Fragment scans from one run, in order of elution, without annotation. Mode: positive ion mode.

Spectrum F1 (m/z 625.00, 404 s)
m/z (Th) | Height
123.0807 | 217
149.0237 | 148
181.0844 | 113
207.0660 | 184
265.1088 | 128
349.1984 | 137
365.1944 | 133
407.1118 | 506
447.2933 | 999
448.2960 | 203

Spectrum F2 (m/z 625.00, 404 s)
m/z (Th) | Height
123.0807 | 209
149.0240 | 140
181.0838 | 125
207.0656 | 170
265.1081 | 128
349.1978 | 165
365.1958 | 113
407.1117 | 344
447.2929 | 999
448.2963 | 203

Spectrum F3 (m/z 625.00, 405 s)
m/z (Th) | Height
123.0424 | 117
123.0807 | 226
149.0237 | 136
181.0849 | 133
207.0664 | 179
265.1082 | 143
349.1982 | 161
407.1118 | 206
447.2931 | 999
448.2968 | 220

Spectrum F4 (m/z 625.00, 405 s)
m/z (Th) | Height
123.0810 | 215
149.0238 | 132
181.0845 | 137
207.0660 | 172
265.1074 | 134
287.1727 | 154
349.1969 | 171
447.2931 | 999
448.2964 | 208
481.2735 | 128

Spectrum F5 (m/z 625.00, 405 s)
m/z (Th) | Height
123.0807 | 230
149.0237 | 147
181.0844 | 144
207.0664 | 184
265.1094 | 187
287.1731 | 228
349.1975 | 163
447.2931 | 999
448.2964 | 229
481.2744 | 142

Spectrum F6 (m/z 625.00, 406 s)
m/z (Th) | Height
123.0809 | 268
149.0238 | 234
181.0842 | 162
207.0655 | 248
265.1077 | 318
287.1734 | 273
349.1973 | 182
447.2927 | 999
448.2961 | 215
511.1583 | 377

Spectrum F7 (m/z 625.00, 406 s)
m/z (Th) | Height
123.0807 | 202
149.0237 | 348
207.0657 | 295
265.1076 | 547
287.1730 | 164
349.1985 | 130
447.2924 | 681
448.2955 | 143
511.1573 | 999
512.1614 | 261

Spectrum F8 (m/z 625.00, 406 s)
m/z (Th) | Height
123.0804 | 70
149.0235 | 266
207.0655 | 198
265.1075 | 449
266.1110 | 67
287.1732 | 47
447.2926 | 206
511.1575 | 999
512.1608 | 257
513.1645 | 51

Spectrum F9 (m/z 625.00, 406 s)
m/z (Th) | Height
149.0235 | 289
207.0655 | 193
265.1076 | 490
266.1111 | 77
287.0896 | 42
447.2927 | 95
511.1583 | 999
511.3862 | 39
512.1612 | 294
513.1636 | 54

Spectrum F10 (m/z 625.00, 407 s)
m/z (Th) | Height
149.0237 | 334
207.0657 | 220
265.1078 | 555
266.1113 | 89
287.0898 | 49
447.2930 | 60
511.1578 | 999
512.1627 | 220
513.1656 | 40
527.1317 | 41

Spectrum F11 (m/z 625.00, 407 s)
m/z (Th) | Height
149.0236 | 278
207.0654 | 178
265.1075 | 436
266.1110 | 70
287.0894 | 40
447.2928 | 31
511.1578 | 999
512.1605 | 235
513.1635 | 28
527.1309 | 33

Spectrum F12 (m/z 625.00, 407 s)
m/z (Th) | Height
149.0236 | 241
150.0273 | 20
207.0655 | 155
265.1075 | 379
266.1108 | 62
287.0895 | 35
511.1576 | 999
512.1622 | 258
513.1667 | 35
527.1310 | 31

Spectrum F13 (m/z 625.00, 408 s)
m/z (Th) | Height
149.0238 | 207
207.0657 | 135
265.1077 | 325
266.1111 | 52
287.0897 | 30
511.1580 | 999
512.1622 | 222
513.1638 | 32
527.1317 | 26

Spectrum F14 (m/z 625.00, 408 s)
m/z (Th) | Height
149.0236 | 198
207.0655 | 139
265.1077 | 316
266.1109 | 49
287.0899 | 29
511.1578 | 999
512.1610 | 224
513.1669 | 37
527.1317 | 25

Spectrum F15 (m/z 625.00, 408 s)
m/z (Th) | Height
149.0235 | 200
207.0656 | 159
265.1075 | 305
266.1109 | 46
287.0895 | 29
453.1159 | 26
511.1575 | 999
512.1613 | 220
513.1660 | 41
527.1310 | 24

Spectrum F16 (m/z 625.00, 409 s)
m/z (Th) | Height
149.0235 | 219
207.0655 | 206
265.1074 | 317
266.1109 | 47
277.1420 | 33
335.1833 | 32
453.1158 | 41
511.1571 | 999
512.1617 | 225
513.1660 | 42

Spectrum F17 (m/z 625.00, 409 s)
m/z (Th) | Height
149.0236 | 273
207.0656 | 278
265.1076 | 371
266.1111 | 55
277.1418 | 42
287.0899 | 40
305.1002 | 45
453.1156 | 61
511.1577 | 999
512.1614 | 237

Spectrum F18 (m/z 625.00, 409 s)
m/z (Th) | Height
149.0236 | 241
207.0655 | 253
265.1074 | 320
266.1109 | 49
287.0899 | 34
305.1001 | 41
453.1153 | 58
511.1575 | 999
512.1626 | 230
513.1634 | 39

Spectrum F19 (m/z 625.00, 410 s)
m/z (Th) | Height
149.0236 | 232
207.0657 | 248
265.1076 | 313
266.1112 | 48
287.0896 | 34
305.0999 | 43
453.1156 | 58
511.1577 | 999
512.1608 | 210
513.1639 | 39

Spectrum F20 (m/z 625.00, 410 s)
m/z (Th) | Height
149.0236 | 216
207.0654 | 230
265.1074 | 288
266.1112 | 44
287.0894 | 30
305.1000 | 41
453.1154 | 53
511.1584 | 999
512.1617 | 226
513.1647 | 37

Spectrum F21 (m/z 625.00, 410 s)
m/z (Th) | Height
149.0236 | 190
207.0656 | 215
265.1075 | 254
266.1109 | 39
287.0898 | 27
305.1001 | 38
453.1154 | 48
511.1573 | 999
512.1605 | 238
513.1641 | 32

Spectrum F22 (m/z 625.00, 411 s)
m/z (Th) | Height
149.0238 | 190
207.0657 | 217
208.0697 | 26
265.1077 | 241
266.1108 | 36
287.0899 | 27
305.1002 | 37
453.1162 | 51
511.1577 | 999
512.1597 | 219

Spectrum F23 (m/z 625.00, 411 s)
m/z (Th) | Height
149.0238 | 289
207.0657 | 345
265.1076 | 340
266.1107 | 48
305.0999 | 59
422.2205 | 43
453.1157 | 83
511.1583 | 999
512.1613 | 290
513.1638 | 52

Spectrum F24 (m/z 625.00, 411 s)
m/z (Th) | Height
149.0236 | 310
207.0658 | 377
265.1078 | 329
266.1110 | 49
274.2748 | 88
305.1002 | 63
453.1160 | 107
511.1584 | 999
512.1613 | 289
513.1642 | 52

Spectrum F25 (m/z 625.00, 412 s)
m/z (Th) | Height
149.0238 | 393
189.0554 | 59
207.0658 | 414
265.1078 | 360
274.2747 | 168
297.0400 | 70
305.1002 | 63
453.1158 | 177
511.1586 | 999
512.1615 | 302

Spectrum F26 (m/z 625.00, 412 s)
m/z (Th) | Height
149.0238 | 503
189.0555 | 105
207.0658 | 447
265.1078 | 373
274.2747 | 218
297.0403 | 154
355.0817 | 125
453.1159 | 277
511.1572 | 999
512.1620 | 243

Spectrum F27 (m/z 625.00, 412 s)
m/z (Th) | Height
149.0237 | 542
189.0553 | 145
207.0658 | 432
265.1078 | 334
274.2747 | 185
297.0399 | 233
355.0816 | 186
453.1156 | 379
511.1581 | 999
512.1611 | 229

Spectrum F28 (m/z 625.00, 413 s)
m/z (Th) | Height
149.0236 | 901
189.0550 | 270
207.0655 | 625
265.1075 | 437
297.0397 | 459
355.0813 | 367
413.1234 | 220
453.1156 | 717
511.1579 | 999
512.1610 | 275

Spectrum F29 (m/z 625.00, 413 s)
m/z (Th) | Height
149.0238 | 999
189.0552 | 310
207.0658 | 619
265.1077 | 359
297.0400 | 561
355.0819 | 445
413.1239 | 270
453.1162 | 875
454.1195 | 206
511.1582 | 779

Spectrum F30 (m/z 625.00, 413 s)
m/z (Th) | Height
149.0235 | 999
189.0549 | 310
207.0654 | 573
265.1072 | 270
297.0396 | 584
355.0812 | 467
413.1233 | 290
453.1154 | 931
454.1187 | 223
511.1573 | 512

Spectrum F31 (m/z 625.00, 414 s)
m/z (Th) | Height
149.0237 | 999
189.0551 | 290
207.0657 | 582
265.1078 | 240
297.0397 | 552
355.0815 | 459
413.1235 | 290
453.1157 | 962
454.1189 | 212
511.1577 | 425

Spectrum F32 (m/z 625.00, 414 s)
m/z (Th) | Height
149.0238 | 999
189.0553 | 264
207.0659 | 639
265.1080 | 273
297.0402 | 514
355.0817 | 412
413.1237 | 271
453.1158 | 913
454.1192 | 199
511.1580 | 597

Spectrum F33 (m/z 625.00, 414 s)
m/z (Th) | Height
149.0235 | 943
189.0553 | 230
207.0657 | 730
265.1075 | 346
297.0396 | 410
355.0814 | 348
413.1233 | 227
453.1154 | 804
511.1577 | 999
512.1614 | 251

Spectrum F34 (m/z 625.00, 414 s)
m/z (Th) | Height
149.0236 | 676
189.0551 | 129
207.0657 | 589
265.1076 | 309
297.0398 | 229
355.0815 | 184
413.1237 | 124
453.1156 | 480
511.1578 | 999
512.1614 | 247

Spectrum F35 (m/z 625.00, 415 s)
m/z (Th) | Height
149.0238 | 674
189.0554 | 130
207.0658 | 579
265.1078 | 322
297.0400 | 223
355.0817 | 182
413.1240 | 119
453.1157 | 516
511.1579 | 999
512.1613 | 253

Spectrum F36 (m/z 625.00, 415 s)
m/z (Th) | Height
149.0237 | 959
189.0556 | 202
207.0658 | 712
265.1078 | 367
297.0402 | 375
355.0818 | 300
413.1241 | 191
453.1158 | 806
511.1579 | 999
512.1617 | 245

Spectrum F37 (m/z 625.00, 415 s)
m/z (Th) | Height
149.0237 | 999
189.0549 | 232
207.0656 | 616
265.1073 | 299
297.0399 | 425
355.0814 | 343
413.1236 | 223
453.1154 | 921
454.1197 | 214
511.1577 | 615

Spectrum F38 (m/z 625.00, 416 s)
m/z (Th) | Height
149.0236 | 999
189.0551 | 245
207.0656 | 566
265.1076 | 254
297.0398 | 453
355.0813 | 375
413.1231 | 240
453.1154 | 993
454.1187 | 211
511.1575 | 338

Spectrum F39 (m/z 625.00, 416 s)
m/z (Th) | Height
121.0288 | 172
149.0237 | 979
189.0553 | 228
207.0656 | 518
265.1075 | 229
297.0397 | 430
355.0815 | 363
413.1237 | 252
453.1157 | 999
454.1192 | 215

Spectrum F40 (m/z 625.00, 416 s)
m/z (Th) | Height
149.0239 | 999
189.0554 | 236
207.0659 | 541
265.1076 | 217
297.0402 | 448
339.1575 | 179
355.0821 | 378
413.1237 | 247
453.1162 | 965
454.1198 | 203

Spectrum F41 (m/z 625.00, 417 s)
m/z (Th) | Height
121.0287 | 180
149.0237 | 999
189.0553 | 235
207.0658 | 537
265.1081 | 217
297.0399 | 441
355.0815 | 366
413.1234 | 244
453.1154 | 929
454.1195 | 201

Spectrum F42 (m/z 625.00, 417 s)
m/z (Th) | Height
149.0236 | 999
189.0554 | 221
207.0656 | 523
265.1083 | 204
297.0402 | 430
355.0815 | 353
359.2400 | 185
413.1235 | 235
453.1157 | 918
454.1191 | 198

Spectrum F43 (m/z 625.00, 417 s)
m/z (Th) | Height
149.0237 | 999
189.0554 | 223
207.0659 | 544
265.1080 | 212
297.0397 | 422
355.0818 | 358
359.2397 | 215
413.1236 | 229
453.1157 | 916
454.1193 | 195

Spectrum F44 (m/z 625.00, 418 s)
m/z (Th) | Height
149.0235 | 999
189.0552 | 214
207.0655 | 552
265.1076 | 237
297.0399 | 391
355.0813 | 335
359.2400 | 224
413.1236 | 228
453.1156 | 870
466.2462 | 217

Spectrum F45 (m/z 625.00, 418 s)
m/z (Th) | Height
84.0811 | 287
123.0806 | 295
149.0237 | 999
207.0656 | 574
265.1075 | 259
297.0399 | 357
355.0815 | 318
425.1575 | 303
453.1153 | 759
466.2462 | 573

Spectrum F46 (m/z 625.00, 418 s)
m/z (Th) | Height
84.0810 | 539
123.0802 | 369
149.0234 | 832
207.0655 | 536
225.1964 | 438
425.1571 | 325
453.1155 | 529
466.2454 | 999
466.7468 | 435
467.2556 | 344

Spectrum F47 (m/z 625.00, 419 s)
m/z (Th) | Height
84.0813 | 567
100.1124 | 308
123.0807 | 409
149.0235 | 536
207.0660 | 468
225.1967 | 564
339.1575 | 313
466.2460 | 999
466.7476 | 423
467.2556 | 316

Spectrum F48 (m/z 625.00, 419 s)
m/z (Th) | Height
84.0812 | 565
100.1125 | 386
123.0804 | 559
149.0236 | 550
207.0658 | 549
225.1968 | 758
339.1576 | 481
466.2457 | 999
466.7478 | 410
467.2562 | 370

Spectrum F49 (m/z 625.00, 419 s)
m/z (Th) | Height
123.0806 | 947
149.0236 | 834
181.0846 | 614
207.0655 | 843
225.1969 | 961
237.0936 | 869
265.1088 | 689
339.1568 | 626
405.2234 | 636
466.2455 | 999

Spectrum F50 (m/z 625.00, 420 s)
m/z (Th) | Height
123.0806 | 779
149.0237 | 668
165.0720 | 617
166.0782 | 501
181.0846 | 489
207.0662 | 758
225.1968 | 535
237.0943 | 999
265.1082 | 586
405.2232 | 510

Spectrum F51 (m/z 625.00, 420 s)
m/z (Th) | Height
123.0808 | 713
149.0237 | 635
165.0712 | 608
166.0779 | 453
181.0844 | 406
207.0662 | 738
237.0935 | 999
265.1081 | 584
319.1877 | 429
405.2244 | 441

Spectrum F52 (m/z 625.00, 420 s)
m/z (Th) | Height
123.0807 | 713
149.0236 | 666
165.0708 | 558
166.0772 | 446
207.0659 | 795
237.0933 | 999
265.1073 | 605
319.1881 | 571
405.2243 | 429
413.1241 | 487

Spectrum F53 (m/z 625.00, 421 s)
m/z (Th) | Height
123.0806 | 871
149.0237 | 771
165.0710 | 551
181.0845 | 519
207.0656 | 999
237.0932 | 968
265.1080 | 774
319.1885 | 723
405.2243 | 517
413.1227 | 587

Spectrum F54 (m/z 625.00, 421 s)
m/z (Th) | Height
123.0807 | 966
149.0239 | 797
181.0847 | 623
207.0660 | 999
237.0943 | 716
263.1620 | 538
265.1083 | 725
319.1886 | 751
349.1982 | 576
413.1238 | 539

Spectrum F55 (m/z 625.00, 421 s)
m/z (Th) | Height
123.0805 | 725
149.0237 | 593
181.0846 | 488
207.0657 | 735
263.1620 | 483
265.1078 | 524
319.1883 | 549
349.1981 | 406
488.2589 | 999
488.7611 | 456

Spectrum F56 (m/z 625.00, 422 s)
m/z (Th) | Height
123.0806 | 402
149.0237 | 309
181.0842 | 245
207.0658 | 401
263.1621 | 266
265.1074 | 255
319.1890 | 264
349.1970 | 241
488.2588 | 999
488.7606 | 470

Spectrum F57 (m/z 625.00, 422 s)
m/z (Th) | Height
116.0705 | 243
123.0806 | 309
149.0235 | 238
181.0838 | 192
207.0650 | 284
265.1075 | 200
270.2427 | 325
488.2585 | 999
488.7604 | 469
489.2607 | 187

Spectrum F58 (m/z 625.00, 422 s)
m/z (Th) | Height
116.0704 | 354
123.0804 | 307
149.0235 | 255
181.0844 | 192
207.0658 | 340
265.1071 | 215
270.2430 | 500
330.2638 | 245
488.2585 | 999
488.7609 | 465

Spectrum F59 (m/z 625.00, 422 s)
m/z (Th) | Height
116.0705 | 470
123.0807 | 447
149.0236 | 386
207.0659 | 502
265.1073 | 300
270.2432 | 672
330.2648 | 345
349.1980 | 291
488.2587 | 999
488.7603 | 436

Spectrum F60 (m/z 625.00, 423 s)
m/z (Th) | Height
116.0708 | 681
123.0804 | 771
149.0237 | 689
181.0845 | 504
207.0656 | 868
265.1079 | 571
270.2433 | 913
349.1979 | 508
413.1236 | 522
488.2580 | 999

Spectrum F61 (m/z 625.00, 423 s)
m/z (Th) | Height
123.0417 | 553
123.0803 | 990
149.0236 | 820
181.0843 | 606
207.0651 | 999
265.1082 | 693
270.2431 | 626
349.1983 | 641
405.2234 | 626
488.2578 | 619

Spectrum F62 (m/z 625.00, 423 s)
m/z (Th) | Height
123.0420 | 610
123.0807 | 999
149.0231 | 669
181.0839 | 600
207.0652 | 879
240.2318 | 705
265.1071 | 711
349.1978 | 668
405.2238 | 580
427.2316 | 581

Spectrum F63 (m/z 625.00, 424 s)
m/z (Th) | Height
123.0804 | 498
149.0235 | 356
181.0843 | 328
186.1855 | 454
207.0658 | 433
240.2325 | 999
265.1078 | 381
349.1979 | 339
405.2232 | 359
427.2306 | 332

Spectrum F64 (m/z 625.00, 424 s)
m/z (Th) | Height
123.0805 | 228
149.0236 | 174
181.0847 | 164
186.1854 | 457
207.0658 | 203
237.0934 | 170
240.2326 | 999
241.2361 | 163
265.1075 | 204
405.2235 | 161

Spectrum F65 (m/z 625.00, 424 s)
m/z (Th) | Height
123.0804 | 145
149.0236 | 124
186.1856 | 403
207.0654 | 147
237.0952 | 194
240.2326 | 999
241.2357 | 165
265.1078 | 175
268.2641 | 115
510.2724 | 171

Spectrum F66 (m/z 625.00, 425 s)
m/z (Th) | Height
123.0806 | 114
165.0714 | 115
186.1853 | 312
207.0652 | 121
237.0932 | 192
240.2325 | 999
241.2359 | 165
265.1077 | 167
510.2712 | 284
510.7728 | 140

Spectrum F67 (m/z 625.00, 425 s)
m/z (Th) | Height
123.0808 | 133
186.1854 | 258
207.0656 | 145
237.0934 | 233
240.2326 | 999
241.2360 | 171
265.1074 | 198
509.1424 | 146
510.2713 | 481
510.7734 | 233

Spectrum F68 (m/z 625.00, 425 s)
m/z (Th) | Height
123.0806 | 180
165.0705 | 173
186.1854 | 215
207.0658 | 202
237.0927 | 318
240.2325 | 999
265.1074 | 292
509.1419 | 293
510.2716 | 696
510.7739 | 358

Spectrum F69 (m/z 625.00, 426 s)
m/z (Th) | Height
123.0808 | 317
149.0238 | 306
207.0656 | 329
237.0935 | 561
240.2327 | 999
265.1075 | 485
411.2360 | 322
509.1425 | 639
510.2719 | 975
510.7739 | 469

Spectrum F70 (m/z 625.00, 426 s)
m/z (Th) | Height
123.0808 | 526
165.0716 | 481
207.0661 | 490
237.0934 | 916
240.2331 | 757
265.1078 | 676
411.2362 | 466
509.1426 | 999
510.2722 | 913
510.7744 | 477

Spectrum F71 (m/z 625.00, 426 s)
m/z (Th) | Height
123.0809 | 587
149.0237 | 506
165.0708 | 555
166.0778 | 424
207.0656 | 519
237.0935 | 965
265.1077 | 727
411.2357 | 445
509.1427 | 999
510.2730 | 591

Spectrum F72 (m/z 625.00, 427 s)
m/z (Th) | Height
123.0808 | 765
149.0238 | 629
165.0706 | 558
181.0849 | 540
207.0660 | 710
237.0943 | 999
265.1079 | 885
349.1974 | 575
365.1936 | 532
509.1426 | 896

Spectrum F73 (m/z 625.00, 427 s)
m/z (Th) | Height
123.0814 | 856
149.0237 | 708
207.0663 | 865
237.0933 | 680
265.1081 | 999
339.1581 | 563
349.1983 | 605
365.1959 | 669
407.2388 | 548
509.1422 | 696

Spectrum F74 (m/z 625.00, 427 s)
m/z (Th) | Height
123.0806 | 825
149.0236 | 816
179.1054 | 557
207.0658 | 900
223.0952 | 545
265.1073 | 999
339.1582 | 660
349.1984 | 588
365.1952 | 693
511.1581 | 563

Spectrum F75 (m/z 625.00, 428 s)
m/z (Th) | Height
123.0809 | 704
149.0238 | 660
207.0658 | 799
223.0949 | 521
265.1078 | 887
349.1985 | 535
365.1970 | 650
511.1579 | 541
532.2852 | 999
532.7877 | 528

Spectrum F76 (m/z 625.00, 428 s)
m/z (Th) | Height
123.0805 | 360
149.0237 | 322
179.1051 | 251
207.0659 | 402
223.0951 | 268
256.2639 | 250
265.1074 | 422
365.1949 | 296
532.2855 | 999
532.7860 | 490

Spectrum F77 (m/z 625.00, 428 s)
m/z (Th) | Height
123.0805 | 270
149.0237 | 240
207.0660 | 292
223.0946 | 201
256.2638 | 301
265.1082 | 294
365.1956 | 210
532.2850 | 999
532.7865 | 491
533.2875 | 216

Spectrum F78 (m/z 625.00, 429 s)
m/z (Th) | Height
123.0803 | 265
149.0236 | 203
179.1051 | 179
207.0661 | 271
256.2641 | 345
265.1075 | 258
349.1978 | 176
532.2847 | 999
532.7863 | 513
533.2866 | 212

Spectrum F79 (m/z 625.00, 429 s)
m/z (Th) | Height
123.0810 | 386
149.0236 | 230
207.0658 | 335
223.0949 | 240
256.2641 | 381
265.1084 | 360
349.1980 | 222
532.2852 | 999
532.7872 | 524
533.2874 | 225

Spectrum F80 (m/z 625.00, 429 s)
m/z (Th) | Height
123.0805 | 602
149.0235 | 400
207.0657 | 490
256.2642 | 386
265.1075 | 547
349.1982 | 353
405.2237 | 377
532.2839 | 999
532.7864 | 522
569.1993 | 350

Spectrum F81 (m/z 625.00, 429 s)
m/z (Th) | Height
123.0809 | 999
149.0237 | 586
181.0837 | 559
207.0658 | 756
265.1074 | 803
349.1974 | 607
405.2239 | 619
407.2390 | 555
532.2845 | 785
569.1998 | 649

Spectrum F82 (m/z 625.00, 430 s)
m/z (Th) | Height
123.0416 | 526
123.0805 | 999
149.0232 | 599
181.0840 | 625
207.0660 | 847
265.1074 | 845
349.1981 | 687
405.2238 | 665
407.2399 | 559
569.1995 | 579

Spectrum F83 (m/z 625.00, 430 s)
m/z (Th) | Height
123.0418 | 497
123.0806 | 999
149.0236 | 581
181.0840 | 619
207.0657 | 814
265.1079 | 802
349.1978 | 568
393.2234 | 496
405.2224 | 617
407.2368 | 565

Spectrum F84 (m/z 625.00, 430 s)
m/z (Th) | Height
123.0803 | 999
149.0234 | 643
181.0840 | 611
207.0655 | 774
265.1077 | 806
349.1976 | 531
393.2228 | 537
405.2236 | 570
407.2357 | 600
554.2973 | 910

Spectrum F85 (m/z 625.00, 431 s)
m/z (Th) | Height
123.0806 | 501
149.0230 | 319
181.0842 | 329
207.0658 | 431
265.1077 | 377
349.1993 | 272
405.2246 | 273
554.2974 | 999
554.7988 | 498
555.3027 | 311

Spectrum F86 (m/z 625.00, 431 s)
m/z (Th) | Height
123.0804 | 296
149.0236 | 194
181.0841 | 193
207.0656 | 252
214.2536 | 421
265.1089 | 230
407.2389 | 180
554.2978 | 999
554.7996 | 546
555.3029 | 275

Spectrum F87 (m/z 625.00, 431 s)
m/z (Th) | Height
123.0805 | 270
149.0236 | 171
181.0845 | 166
207.0658 | 228
214.2533 | 594
265.1067 | 174
407.2351 | 145
554.2975 | 999
554.7991 | 545
555.3028 | 253

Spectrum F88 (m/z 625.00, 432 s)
m/z (Th) | Height
123.0803 | 317
149.0235 | 229
181.0839 | 187
207.0658 | 270
214.2531 | 824
265.1076 | 218
405.2231 | 193
554.2975 | 999
554.7988 | 518
555.3005 | 272

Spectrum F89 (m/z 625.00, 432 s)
m/z (Th) | Height
123.0806 | 437
149.0235 | 268
181.0841 | 247
207.0657 | 327
214.2529 | 999
265.1082 | 276
405.2228 | 236
554.2977 | 859
554.7995 | 456
555.3041 | 276

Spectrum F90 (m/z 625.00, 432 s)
m/z (Th) | Height
123.0807 | 618
149.0238 | 386
181.0846 | 356
207.0659 | 449
214.2534 | 999
265.1074 | 361
393.2256 | 340
405.2239 | 343
519.1840 | 336
554.2980 | 638

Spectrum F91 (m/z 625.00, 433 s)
m/z (Th) | Height
123.0806 | 999
149.0238 | 604
181.0840 | 578
207.0658 | 679
214.2535 | 976
393.2239 | 520
405.2226 | 542
407.2387 | 534
513.2675 | 614
519.1850 | 598

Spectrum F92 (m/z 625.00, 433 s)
m/z (Th) | Height
123.0806 | 999
149.0235 | 589
207.0653 | 679
214.2534 | 503
265.1068 | 519
393.2260 | 501
405.2242 | 503
407.2381 | 502
513.2665 | 731
519.1835 | 532

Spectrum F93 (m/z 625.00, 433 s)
m/z (Th) | Height
123.0803 | 999
149.0238 | 605
181.0843 | 580
207.0654 | 661
265.1075 | 599
407.2373 | 570
481.2744 | 581
513.2669 | 787
519.1837 | 584
576.3101 | 756

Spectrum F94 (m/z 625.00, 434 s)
m/z (Th) | Height
123.0809 | 677
149.0239 | 385
181.0846 | 381
207.0655 | 434
265.1081 | 368
363.2120 | 393
393.2253 | 367
513.2668 | 374
576.3109 | 999
576.8127 | 539

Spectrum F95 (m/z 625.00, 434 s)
m/z (Th) | Height
123.0806 | 368
181.0847 | 216
207.0659 | 261
265.1081 | 209
363.2124 | 218
393.2239 | 200
407.2378 | 209
576.3105 | 999
576.8130 | 530
577.3126 | 260

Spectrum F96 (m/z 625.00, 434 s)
m/z (Th) | Height
123.0808 | 328
181.0849 | 194
207.0666 | 214
299.1841 | 225
353.2295 | 218
363.2133 | 198
481.2742 | 203
576.3110 | 999
576.8127 | 552
577.3129 | 267

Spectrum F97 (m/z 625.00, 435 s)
m/z (Th) | Height
123.0805 | 387
207.0660 | 238
228.2689 | 256
265.1080 | 244
299.1840 | 282
353.2286 | 329
407.2389 | 253
576.3114 | 999
576.8134 | 545
577.3141 | 269

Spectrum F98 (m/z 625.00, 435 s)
m/z (Th) | Height
123.0805 | 614
228.2688 | 857
265.1080 | 381
299.1839 | 370
353.2292 | 512
363.2142 | 381
405.2239 | 384
407.2366 | 384
576.3102 | 999
576.8120 | 546

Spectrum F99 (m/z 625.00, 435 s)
m/z (Th) | Height
123.0805 | 494
181.0845 | 284
207.0659 | 269
228.2689 | 999
265.1078 | 295
353.2289 | 337
363.2124 | 284
405.2253 | 350
569.1997 | 353
576.3112 | 419

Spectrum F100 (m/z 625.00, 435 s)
m/z (Th) | Height
123.0810 | 486
207.0657 | 269
228.2693 | 999
230.2491 | 280
265.1075 | 308
333.2031 | 260
347.1843 | 250
349.1966 | 242
405.2245 | 341
569.2003 | 452

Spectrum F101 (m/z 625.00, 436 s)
m/z (Th) | Height
123.0807 | 599
149.0241 | 305
207.0657 | 372
228.2692 | 999
230.2484 | 408
242.2850 | 316
265.1081 | 398
347.1843 | 320
405.2245 | 460
569.1998 | 618

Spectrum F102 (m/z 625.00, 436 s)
m/z (Th) | Height
123.0805 | 893
207.0657 | 554
228.2691 | 999
230.2482 | 549
242.2845 | 554
265.1081 | 575
405.2245 | 651
511.1580 | 552
569.1999 | 957
598.3231 | 615

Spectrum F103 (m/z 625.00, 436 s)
m/z (Th) | Height
123.0807 | 759
149.0237 | 408
207.0660 | 431
228.2690 | 461
265.1080 | 454
405.2244 | 557
511.1573 | 497
569.2004 | 624
598.3243 | 999
598.8265 | 547

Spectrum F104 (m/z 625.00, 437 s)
m/z (Th) | Height
123.0805 | 559
149.0235 | 302
207.0656 | 344
265.1074 | 303
405.2252 | 382
511.1572 | 417
569.2003 | 413
598.3243 | 999
598.8253 | 558
599.3305 | 332

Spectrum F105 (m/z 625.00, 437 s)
m/z (Th) | Height
123.0805 | 569
149.0236 | 312
207.0656 | 360
405.2238 | 312
505.3331 | 302
511.1583 | 431
569.2001 | 393
598.3248 | 999
598.8259 | 573
599.3290 | 305

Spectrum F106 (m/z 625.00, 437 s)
m/z (Th) | Height
123.0812 | 688
149.0235 | 407
207.0663 | 470
265.1084 | 377
495.1273 | 485
505.3332 | 504
511.1580 | 549
569.1999 | 559
598.3245 | 999
598.8255 | 537

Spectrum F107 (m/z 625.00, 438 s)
m/z (Th) | Height
123.0808 | 886
149.0233 | 547
207.0659 | 606
407.2386 | 544
431.2585 | 599
495.1269 | 707
505.3336 | 926
511.1578 | 683
569.1993 | 999
598.3255 | 876

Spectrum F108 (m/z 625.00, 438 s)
m/z (Th) | Height
123.0806 | 651
149.0235 | 410
207.0667 | 458
265.1082 | 479
407.2377 | 435
431.2593 | 487
495.1266 | 461
505.3333 | 881
511.1575 | 429
569.1998 | 999

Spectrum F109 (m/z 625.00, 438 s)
m/z (Th) | Height
123.0808 | 558
149.0234 | 339
207.0661 | 391
265.1077 | 400
363.2132 | 329
407.2379 | 360
431.2593 | 477
505.3345 | 951
511.1585 | 318
569.2003 | 999

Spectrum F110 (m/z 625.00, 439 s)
m/z (Th) | Height
123.0807 | 514
149.0235 | 290
181.0846 | 277
207.0663 | 370
265.1091 | 403
363.2136 | 256
407.2380 | 315
431.2598 | 464
505.3340 | 999
569.1998 | 968

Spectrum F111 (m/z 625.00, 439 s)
m/z (Th) | Height
123.0809 | 413
181.0846 | 248
207.0662 | 321
265.1080 | 343
407.2403 | 247
431.2601 | 436
505.3345 | 999
569.1996 | 849
570.2037 | 241
620.3378 | 408

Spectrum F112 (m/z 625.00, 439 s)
m/z (Th) | Height
123.0809 | 364
207.0665 | 296
265.1082 | 303
431.2606 | 363
505.3349 | 999
506.3377 | 226
569.2005 | 880
570.2039 | 233
620.3383 | 487
620.8386 | 285

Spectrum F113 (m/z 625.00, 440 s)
m/z (Th) | Height
123.0807 | 323
207.0669 | 266
265.1077 | 303
431.2596 | 332
505.3342 | 990
506.3383 | 236
569.2003 | 999
570.2033 | 273
620.3372 | 472
620.8398 | 267

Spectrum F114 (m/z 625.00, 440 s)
m/z (Th) | Height
123.0811 | 270
149.0241 | 182
207.0656 | 236
265.1084 | 275
431.2604 | 242
505.3352 | 929
506.3390 | 223
569.2004 | 999
570.2036 | 270
620.3386 | 287

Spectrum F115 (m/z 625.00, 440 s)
m/z (Th) | Height
123.0809 | 229
149.0239 | 175
207.0655 | 224
265.1079 | 256
431.2611 | 176
505.3352 | 882
506.3385 | 196
569.2001 | 999
570.2029 | 293
620.3372 | 133

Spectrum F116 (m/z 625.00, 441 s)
m/z (Th) | Height
123.0808 | 219
149.0239 | 203
207.0663 | 248
265.1085 | 264
431.2604 | 157
505.3348 | 925
506.3383 | 222
511.1584 | 149
569.1999 | 999
570.2031 | 276

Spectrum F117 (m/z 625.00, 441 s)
m/z (Th) | Height
123.0807 | 208
149.0240 | 229
207.0659 | 270
265.1083 | 299
431.2596 | 136
505.3351 | 999
506.3381 | 235
511.1588 | 344
569.2001 | 892
570.2038 | 253

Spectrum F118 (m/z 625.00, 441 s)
m/z (Th) | Height
149.0240 | 305
207.0659 | 355
265.1080 | 354
355.0817 | 200
505.3350 | 999
506.3386 | 235
511.1581 | 794
512.1620 | 200
569.2007 | 800
570.2046 | 232

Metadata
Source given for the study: cover crops
This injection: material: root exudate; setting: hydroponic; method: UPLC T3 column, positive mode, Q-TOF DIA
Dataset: CoverCrop RootExudates LCMS/MS DIA
Repository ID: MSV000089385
